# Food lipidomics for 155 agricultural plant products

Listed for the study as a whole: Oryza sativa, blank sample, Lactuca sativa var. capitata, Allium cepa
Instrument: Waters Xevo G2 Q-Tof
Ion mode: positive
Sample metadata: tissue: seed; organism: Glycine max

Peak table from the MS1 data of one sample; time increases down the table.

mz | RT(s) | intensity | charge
712.4876 | 690 | 1.2e3 | -
981.8820 | 690 | 7.9e2 | 1
205.0824 | 690 | 5.5e2 | -
260.1497 | 690 | 5.3e2 | -
392.2859 | 690 | 2.5e3 | 1
978.9272 | 690 | 1.9e3 | -
227.1257 | 690 | 1.4e3 | -
902.8142 | 690 | 1.1e3 | -
169.0870 | 690 | 9.2e2 | -
989.9070 | 690 | 5.3e2 | -
1018.9377 | 690 | 1.3e3 | -
193.1439 | 690 | 1.2e3 | -
719.5286 | 690 | 6.9e2 | -
912.7807 | 690 | 6.9e2 | -
171.1355 | 690 | 6.9e2 | -
688.4868 | 690 | 5.8e2 | -
123.0826 | 690 | 5.8e2 | -
848.7672 | 690 | 5.4e2 | -
697.4832 | 690 | 5.3e2 | -
1002.9312 | 690 | 2.8e3 | -
149.9314 | 690 | 2.2e3 | -
195.1031 | 690 | 6.1e2 | -
241.1404 | 690 | 6.0e2 | -
201.1153 | 690 | 5.7e2 | -
720.4648 | 690 | 5.4e2 | -
103.1117 | 691 | 1.3e3 | -
696.4511 | 691 | 7.5e2 | -
114.0906 | 691 | 7.3e2 | -
171.1011 | 691 | 6.4e2 | -
870.7441 | 691 | 5.5e2 | -
718.5342 | 691 | 1.7e3 | -
190.9574 | 691 | 1.4e3 | -
848.7480 | 691 | 8.5e2 | -
293.1820 | 691 | 8.2e2 | -
1018.9537 | 691 | 5.9e2 | -
261.1470 | 691 | 5.7e2 | -
155.1096 | 691 | 5.3e2 | -
183.1020 | 691 | 8.0e2 | -
1044.9562 | 691 | 7.2e2 | -
428.3748 | 691 | 6.3e2 | -
721.4717 | 691 | 5.4e2 | -
982.8734 | 691 | 5.4e2 | -
688.4657 | 691 | 7.6e2 | -
163.1330 | 691 | 6.7e2 | -
279.1562 | 692 | 1.7e3 | -
719.4662 | 692 | 1.5e3 | -
420.3179 | 692 | 1.5e3 | -
875.7722 | 692 | 1.0e3 | -
899.7881 | 692 | 1.3e3 | -
692.5206 | 692 | 8.9e2 | -
872.7756 | 692 | 1.0e3 | -
269.2456 | 692 | 6.1e2 | -
903.7349 | 692 | 5.6e2 | -
900.8008 | 693 | 1.2e3 | 1
899.7665 | 693 | 1.1e3 | -
712.4828 | 693 | 9.2e2 | -
101.0591 | 693 | 5.2e2 | -
719.4560 | 693 | 1.3e3 | 1
688.4980 | 693 | 1.0e3 | -
211.1328 | 693 | 9.9e2 | -
903.8092 | 693 | 6.6e2 | -
897.8038 | 693 | 5.6e2 | -
167.1081 | 693 | 5.5e2 | -
251.1852 | 693 | 1.8e3 | -
420.3270 | 693 | 8.8e2 | -
1016.9323 | 693 | 5.9e2 | -
199.1688 | 693 | 5.4e2 | -
718.4427 | 693 | 5.9e2 | -
1004.9349 | 694 | 1.5e3 | -
1007.8784 | 694 | 1.1e3 | -
696.4662 | 694 | 8.7e2 | -
444.4020 | 694 | 7.2e2 | -
721.4546 | 694 | 6.8e2 | -
171.1054 | 694 | 6.2e2 | -
427.3745 | 694 | 2.2e3 | 1
894.7535 | 694 | 1.1e3 | -
716.5151 | 694 | 2.1e3 | -
1041.9623 | 694 | 9.0e2 | -
139.0438 | 694 | 5.5e2 | -
279.1580 | 695 | 2.0e3 | -
716.5242 | 695 | 1.8e3 | -
899.7867 | 695 | 1.0e3 | -
283.1531 | 695 | 8.6e2 | -
201.1104 | 695 | 8.1e2 | -
237.1691 | 695 | 7.1e2 | -
1004.9465 | 695 | 1.8e3 | 1
1040.9573 | 695 | 1.6e3 | -
712.4917 | 695 | 1.5e3 | -
692.5169 | 695 | 1.1e3 | -
449.3399 | 695 | 8.8e2 | -
338.3422 | 695 | 5.4e2 | -
201.1154 | 695 | 5.9e2 | -
721.4871 | 695 | 5.4e2 | -
209.1177 | 695 | 5.3e2 | -
427.3816 | 695 | 1.6e3 | -
875.7722 | 695 | 8.6e2 | -
1007.8958 | 695 | 7.8e2 | -
171.1496 | 695 | 7.3e2 | -
695.4559 | 696 | 1.5e3 | -
976.9067 | 696 | 8.7e2 | -
269.2438 | 696 | 7.4e2 | -
269.1382 | 696 | 5.5e2 | -
718.5381 | 696 | 1.4e3 | 1
876.7918 | 696 | 1.4e3 | -
171.1358 | 696 | 9.1e2 | -
1041.9779 | 696 | 6.7e2 | -
697.4730 | 696 | 6.7e2 | -
444.3985 | 696 | 6.5e2 | -
902.8150 | 696 | 1.4e3 | -
719.4651 | 696 | 1.2e3 | -
207.1600 | 696 | 8.1e2 | -
309.2273 | 696 | 5.6e2 | -
209.1232 | 696 | 5.4e2 | -
1044.9699 | 697 | 6.8e2 | -
1041.9466 | 697 | 1.5e3 | -
873.7755 | 697 | 1.4e3 | -
399.3462 | 697 | 1.2e3 | -
211.1330 | 697 | 8.2e2 | -
1016.9351 | 697 | 5.7e2 | -
485.4252 | 697 | 5.6e2 | -
692.5074 | 697 | 1.1e3 | 1
721.4713 | 697 | 8.8e2 | -
517.2938 | 697 | 6.7e2 | -
1043.9898 | 697 | 5.4e2 | -
392.2872 | 697 | 2.7e3 | -
129.1025 | 697 | 1.6e3 | -
149.0271 | 697 | 1.5e3 | -
195.1235 | 697 | 7.9e2 | -
155.1068 | 697 | 6.1e2 | -
688.4962 | 697 | 5.8e2 | -
1040.9599 | 698 | 1.3e3 | -
1007.8951 | 698 | 6.4e2 | 1
171.1014 | 698 | 6.3e2 | -
214.0936 | 698 | 5.6e2 | -
444.4124 | 698 | 8.3e2 | -
1040.9267 | 698 | 7.2e2 | -
338.3386 | 698 | 5.4e2 | -
896.7634 | 699 | 3.2e3 | -
898.7799 | 699 | 3.1e3 | -
900.7949 | 699 | 2.3e3 | 1
420.3192 | 699 | 1.3e3 | -
875.7920 | 699 | 9.3e2 | -
688.4807 | 699 | 7.6e2 | -
269.1357 | 699 | 7.1e2 | -
916.8154 | 699 | 6.8e2 | -
904.8144 | 699 | 6.6e2 | -
123.0825 | 699 | 6.4e2 | -
1043.9492 | 699 | 6.1e2 | -
251.1861 | 699 | 1.7e3 | -
877.7786 | 699 | 6.3e2 | -
874.7854 | 699 | 1.4e3 | -
695.4657 | 699 | 1.3e3 | 1
718.5486 | 699 | 1.2e3 | 1
449.3345 | 699 | 9.2e2 | -
903.8160 | 699 | 6.5e2 | -
716.5183 | 700 | 2.6e3 | -
209.1132 | 700 | 6.9e2 | -
225.1080 | 700 | 6.1e2 | -
151.0975 | 700 | 8.6e2 | -
183.1055 | 700 | 7.1e2 | -
213.1048 | 700 | 6.6e2 | -
123.9330 | 700 | 5.3e2 | -
183.1014 | 700 | 6.6e2 | -
229.2000 | 700 | 5.2e2 | -
399.3429 | 700 | 1.2e3 | -
269.1719 | 700 | 7.5e2 | -
129.1000 | 701 | 1.6e3 | -
876.7992 | 701 | 9.5e2 | -
720.4648 | 701 | 8.2e2 | -
309.2260 | 701 | 7.4e2 | -
130.1573 | 701 | 7.0e2 | -
199.1751 | 701 | 6.2e2 | -
444.4059 | 701 | 5.9e2 | -
713.5000 | 701 | 5.5e2 | -
167.0326 | 701 | 5.4e2 | -
139.0426 | 701 | 5.4e2 | -
692.5158 | 701 | 8.9e2 | -
195.1235 | 701 | 7.7e2 | -
873.7546 | 701 | 6.0e2 | -
371.3126 | 702 | 8.0e2 | -
139.0457 | 702 | 7.3e2 | -
964.9154 | 702 | 6.9e2 | 1
157.0828 | 702 | 5.3e2 | -
712.4892 | 702 | 1.7e3 | -
229.1399 | 702 | 1.0e3 | -
897.7806 | 702 | 8.3e2 | -
193.1423 | 702 | 1.1e3 | -
229.1452 | 702 | 9.0e2 | -
211.1357 | 702 | 6.9e2 | -
237.1672 | 702 | 5.5e2 | -
181.1227 | 703 | 8.8e2 | -
1028.9597 | 703 | 7.3e2 | 1
280.1658 | 703 | 6.5e2 | -
876.7817 | 703 | 6.2e2 | -
171.1030 | 703 | 6.0e2 | -
255.1628 | 703 | 5.8e2 | -
170.1290 | 703 | 2.7e3 | -
902.8111 | 703 | 1.3e3 | 1
718.5347 | 703 | 1.3e3 | -
903.7999 | 703 | 8.4e2 | -
309.2189 | 703 | 7.6e2 | -
848.7665 | 703 | 6.9e2 | -
1031.9634 | 703 | 6.6e2 | -
185.1178 | 703 | 5.8e2 | -
420.3177 | 703 | 1.5e3 | -
171.1330 | 703 | 7.1e2 | -
721.4662 | 703 | 5.5e2 | -
719.4568 | 703 | 1.8e3 | -
874.7885 | 704 | 1.2e3 | 1
965.9331 | 704 | 9.5e2 | -
717.4431 | 704 | 6.7e2 | -
188.9587 | 704 | 1.3e3 | -
227.1279 | 704 | 1.2e3 | -
1031.9475 | 704 | 8.1e2 | -
449.3415 | 704 | 7.0e2 | -
1011.8789 | 704 | 5.7e2 | 1
251.1856 | 704 | 2.0e3 | -
444.4073 | 704 | 1.1e3 | -
719.4724 | 704 | 1.0e3 | -
964.9249 | 704 | 6.4e2 | -
135.1034 | 704 | 6.2e2 | -
279.1597 | 704 | 2.1e3 | -
171.1468 | 704 | 1.2e3 | -
183.1030 | 704 | 7.6e2 | -
153.0928 | 704 | 6.3e2 | -
293.1760 | 704 | 5.7e2 | -
895.7442 | 705 | 9.0e2 | -
371.3151 | 705 | 8.4e2 | -
235.1536 | 705 | 6.6e2 | -
712.4825 | 706 | 1.3e3 | 1
719.5355 | 706 | 6.1e2 | -
372.3101 | 706 | 5.5e2 | -
995.8874 | 706 | 1.8e3 | -
190.9559 | 706 | 1.7e3 | -
1032.9627 | 706 | 1.3e3 | -
1061.9645 | 706 | 5.4e2 | -
1031.9641 | 708 | 1.2e3 | -
896.7473 | 708 | 1.1e3 | -
720.4743 | 708 | 8.4e2 | -
875.7931 | 708 | 7.8e2 | -
1033.9933 | 708 | 7.2e2 | -
205.0867 | 708 | 6.2e2 | -
237.1714 | 708 | 6.1e2 | -
155.1051 | 708 | 5.5e2 | -
634.5438 | 708 | 5.4e2 | -
125.9300 | 708 | 8.4e2 | -
199.1362 | 708 | 7.5e2 | -
182.1917 | 708 | 6.1e2 | -
187.1281 | 709 | 7.3e2 | -
114.0917 | 709 | 5.3e2 | -
996.8999 | 709 | 8.1e2 | -
903.8120 | 709 | 6.9e2 | -
741.4369 | 709 | 5.3e2 | -
371.3117 | 710 | 8.5e2 | -
712.4527 | 710 | 6.0e2 | -
1031.9790 | 710 | 1.1e3 | 1
718.5278 | 710 | 9.2e2 | -
993.9462 | 710 | 8.7e2 | -
688.4822 | 710 | 7.5e2 | -
244.1918 | 710 | 5.3e2 | -
896.7586 | 711 | 2.7e3 | -
901.7937 | 711 | 1.1e3 | -
1011.8812 | 711 | 6.4e2 | -
450.3472 | 711 | 6.2e2 | -
137.0905 | 711 | 6.2e2 | -
1019.9479 | 711 | 5.4e2 | -
171.1341 | 711 | 7.2e2 | -
309.2247 | 711 | 6.6e2 | -
197.1193 | 711 | 6.0e2 | -
720.4549 | 711 | 5.6e2 | -
717.5180 | 711 | 9.9e2 | -
183.1065 | 711 | 7.2e2 | -
338.3404 | 711 | 6.1e2 | -
721.4739 | 711 | 5.7e2 | -
691.5078 | 712 | 1.9e3 | -
227.1267 | 712 | 9.6e2 | -
444.4010 | 712 | 9.5e2 | -
167.1069 | 712 | 5.9e2 | -
251.1816 | 712 | 1.9e3 | -
992.9351 | 712 | 1.3e3 | -
413.2678 | 712 | 6.9e2 | -
477.3669 | 712 | 5.9e2 | -
428.3851 | 712 | 5.5e2 | -
900.7880 | 712 | 2.8e3 | -
874.7756 | 712 | 2.4e3 | -
876.7996 | 712 | 1.5e3 | -
895.7681 | 712 | 1.1e3 | -
870.7447 | 712 | 8.7e2 | -
1012.8632 | 712 | 6.5e2 | -
164.9556 | 712 | 6.1e2 | -
1031.9656 | 712 | 1.0e3 | -
1031.9301 | 712 | 5.9e2 | -
114.0892 | 712 | 5.3e2 | -
712.4914 | 713 | 1.4e3 | -
225.1108 | 713 | 5.6e2 | -
688.4909 | 713 | 8.1e2 | -
1057.9832 | 713 | 6.0e2 | -
129.1043 | 713 | 1.1e3 | -
151.0969 | 713 | 1.0e3 | -
239.1685 | 713 | 7.1e2 | -
195.1230 | 713 | 7.1e2 | -
477.3717 | 713 | 6.6e2 | -
717.4381 | 713 | 9.3e2 | -
123.0799 | 713 | 5.6e2 | -
115.0746 | 713 | 5.4e2 | -
102.0923 | 713 | 5.4e2 | -
251.1834 | 714 | 1.6e3 | 1
691.5162 | 714 | 1.3e3 | -
169.0864 | 714 | 1.2e3 | -
715.5186 | 714 | 1.4e3 | -
695.4614 | 714 | 1.3e3 | 1
894.7186 | 714 | 9.1e2 | -
894.7641 | 714 | 8.1e2 | -
719.5347 | 714 | 6.3e2 | -
1018.9642 | 714 | 1.8e3 | -
895.7332 | 714 | 8.1e2 | -
870.7641 | 714 | 7.4e2 | -
205.0845 | 714 | 6.6e2 | -
444.4064 | 714 | 6.2e2 | -
991.9338 | 715 | 2.5e3 | -
721.4507 | 715 | 5.7e2 | -
211.1336 | 715 | 1.1e3 | -
427.3758 | 715 | 2.2e3 | -
894.7429 | 715 | 1.2e3 | -
899.7763 | 715 | 1.1e3 | -
875.7800 | 715 | 6.9e2 | -
293.1827 | 715 | 5.9e2 | -
850.8026 | 715 | 5.5e2 | -
399.3456 | 715 | 1.3e3 | -
874.7876 | 716 | 1.6e3 | -
183.1022 | 716 | 8.1e2 | -
171.1307 | 716 | 7.5e2 | -
195.1181 | 716 | 1.0e3 | -
850.7718 | 716 | 8.3e2 | -
288.1808 | 716 | 6.6e2 | -
1021.9107 | 716 | 5.7e2 | 1
691.5056 | 716 | 2.0e3 | -
900.8017 | 716 | 1.8e3 | 1
873.7623 | 716 | 1.0e3 | -
1057.9762 | 716 | 7.9e2 | -
371.3114 | 716 | 9.7e2 | -
713.4913 | 716 | 8.0e2 | -
205.0848 | 716 | 5.3e2 | -
712.4611 | 716 | 5.2e2 | -
188.9581 | 717 | 1.3e3 | -
420.3251 | 717 | 1.0e3 | -
876.8043 | 717 | 8.3e2 | -
716.5088 | 717 | 1.7e3 | -
190.9590 | 717 | 1.4e3 | -
207.1585 | 717 | 5.2e2 | -
692.5271 | 717 | 8.2e2 | -
114.0925 | 717 | 5.7e2 | -
1018.9627 | 717 | 1.8e3 | -
990.9213 | 717 | 9.7e2 | -
450.3413 | 717 | 6.6e2 | -
695.4546 | 718 | 1.1e3 | -
716.5404 | 718 | 7.2e2 | -
449.3301 | 718 | 8.0e2 | -
213.1478 | 718 | 6.0e2 | -
477.3532 | 718 | 5.7e2 | -
187.1253 | 718 | 5.4e2 | -
719.4631 | 718 | 1.4e3 | -
399.3442 | 718 | 1.2e3 | -
713.4783 | 718 | 9.1e2 | -
157.0862 | 718 | 6.5e2 | -
428.3762 | 718 | 6.3e2 | -
1022.9262 | 718 | 5.8e2 | -
199.1718 | 718 | 5.4e2 | -
1057.9796 | 718 | 5.4e2 | -
697.4755 | 718 | 5.3e2 | -
193.1437 | 718 | 1.0e3 | -
101.0586 | 718 | 6.0e2 | -
874.7766 | 719 | 1.3e3 | -
207.1622 | 719 | 9.7e2 | -
873.7789 | 719 | 9.1e2 | -
1195.1302 | 719 | 1.1e3 | -
318.1910 | 719 | 7.1e2 | -
870.7501 | 719 | 5.5e2 | -
718.5382 | 719 | 1.2e3 | -
251.1612 | 719 | 8.0e2 | -
125.9330 | 719 | 6.1e2 | -
260.1456 | 719 | 5.7e2 | -
900.7867 | 720 | 1.1e3 | -
229.1999 | 720 | 6.3e2 | -
716.5144 | 720 | 1.6e3 | -
1058.9806 | 720 | 6.0e2 | -
293.1787 | 720 | 6.0e2 | -
171.1324 | 720 | 5.5e2 | -
691.5114 | 720 | 1.7e3 | 1
1196.1234 | 720 | 1.1e3 | -
227.1262 | 720 | 1.1e3 | -
197.1169 | 720 | 7.0e2 | -
147.9318 | 721 | 2.3e3 | -
718.5238 | 721 | 1.3e3 | -
229.1427 | 721 | 6.1e2 | -
130.1586 | 721 | 5.4e2 | -
149.0240 | 721 | 2.0e3 | -
719.4548 | 721 | 1.4e3 | 1
900.7988 | 721 | 2.6e3 | -
695.4625 | 721 | 1.2e3 | -
